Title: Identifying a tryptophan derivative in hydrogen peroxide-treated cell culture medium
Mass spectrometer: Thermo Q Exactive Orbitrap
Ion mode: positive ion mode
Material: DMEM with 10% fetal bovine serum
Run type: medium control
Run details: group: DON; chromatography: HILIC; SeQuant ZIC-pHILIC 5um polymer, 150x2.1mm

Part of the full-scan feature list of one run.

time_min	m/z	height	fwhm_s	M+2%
7.83	461.620	4.5e4	28	-
7.83	235.049	3.9e4	14	-
7.85	118.110	2.8e5	10	-
7.85	127.073	2.1e5	16	-
7.85	343.188	1.5e5	21	-
7.85	150.024	1.5e5	7	-
7.85	133.126	1.1e5	14	-
7.85	117.102	7.6e4	16	-
7.85	176.065	5.9e4	20	-
7.85	236.124	5.0e4	18	-
7.85	363.183	5.0e4	24	-
7.85	213.093	4.4e4	18	-
7.85	113.108	4.4e4	64	-
7.85	281.135	4.2e4	21	-
7.85	279.254	3.7e4	17	-
7.85	186.937	3.7e4	32	-
7.87	212.151	1.7e5	32	-
7.87	190.107	1.4e5	161	-
7.87	367.149	1.4e5	22	-
7.87	251.123	5.9e4	20	-
7.87	389.130	5.6e4	18	-
7.87	339.057	5.2e4	18	-
7.87	157.078	5.1e4	31	-
7.90	308.134	1.9e5	22	-
7.90	261.143	1.2e5	29	-
7.90	84.064	4.8e4	13	-
7.90	400.243	4.2e4	28	-
7.92	148.060	1.7e5	22	-
7.92	197.164	7.1e4	25	-
7.92	205.081	5.4e4	8	-
7.92	125.071	5.4e4	64	-
7.92	139.098	5.0e4	24	-
7.92	153.071	4.6e4	12	-
7.92	226.196	3.9e4	16	-
7.92	282.142	3.6e4	13	-
7.95	301.092	4.1e5	29	-
7.95	212.038	1.6e5	30	-
7.95	138.018	1.5e5	10	-
7.95	139.020	6.2e4	16	-
7.95	202.118	4.0e4	15	-
7.98	138.077	1.9e5	9	-
7.98	205.149	1.7e5	16	-
7.98	157.064	1.2e5	17	-
7.98	111.059	1.1e5	17	-
7.98	157.078	1.1e5	12	-
7.98	334.123	4.5e4	21	-
7.98	166.064	4.2e4	20	-
7.98	130.065	3.8e4	24	-
8.00	200.035	2.2e5	17	-
8.00	115.087	1.8e5	20	-
8.00	303.123	1.2e5	22	-
8.00	121.040	1.1e5	21	-
8.00	144.102	1.1e5	15	-
8.00	172.040	7.2e4	16	-
8.00	93.045	5.8e4	20	-
8.00	134.031	5.7e4	13	-
8.00	211.926	4.5e4	18	-
8.00	402.581	4.3e4	12	-
8.00	253.006	4.1e4	12	-
8.00	338.340	4.0e4	61	-
8.00	188.139	3.6e4	12	-
8.02	140.044	4.6e5	14	-
8.02	151.057	2.9e5	13	-
8.02	87.027	1.9e5	12	-
8.02	144.081	1.9e5	14	-
8.02	118.065	1.7e5	17	-
8.02	161.091	1.2e5	20	-
8.02	178.053	1.1e5	15	-
8.02	154.072	1.1e5	18	-
8.02	367.159	1.0e5	16	-
8.02	361.145	8.0e4	10	-
8.02	170.060	7.7e4	11	-
8.02	157.096	6.9e4	15	-
8.02	318.094	6.7e4	22	-
8.02	259.020	6.1e4	11	-
8.02	89.042	5.2e4	12	-
8.02	360.160	5.0e4	9	-
8.02	160.108	4.6e4	9	-
8.02	276.071	4.4e4	13	-
8.02	316.283	4.3e4	26	-
8.02	147.984	4.0e4	12	-
8.05	146.060	3.3e5	21	-
8.05	243.052	3.2e5	15	-
8.05	91.040	3.1e5	14	-
8.05	159.091	2.1e5	15	-
8.05	149.958	1.8e5	12	-
8.05	409.186	1.7e5	13	-
8.05	132.081	1.6e5	13	-
8.05	212.039	1.5e5	9	-
8.05	194.022	1.5e5	17	-
8.05	150.158	1.4e5	12	-
8.05	133.004	1.3e5	14	-
8.05	108.060	9.9e4	14	-
8.05	294.598	9.7e4	16	-
8.05	416.184	9.2e4	15	-
8.05	228.035	7.1e4	16	-
8.05	234.049	7.0e4	14	-
8.05	166.107	5.8e4	13	-
8.05	109.084	5.7e4	17	-
8.05	322.186	5.2e4	14	-
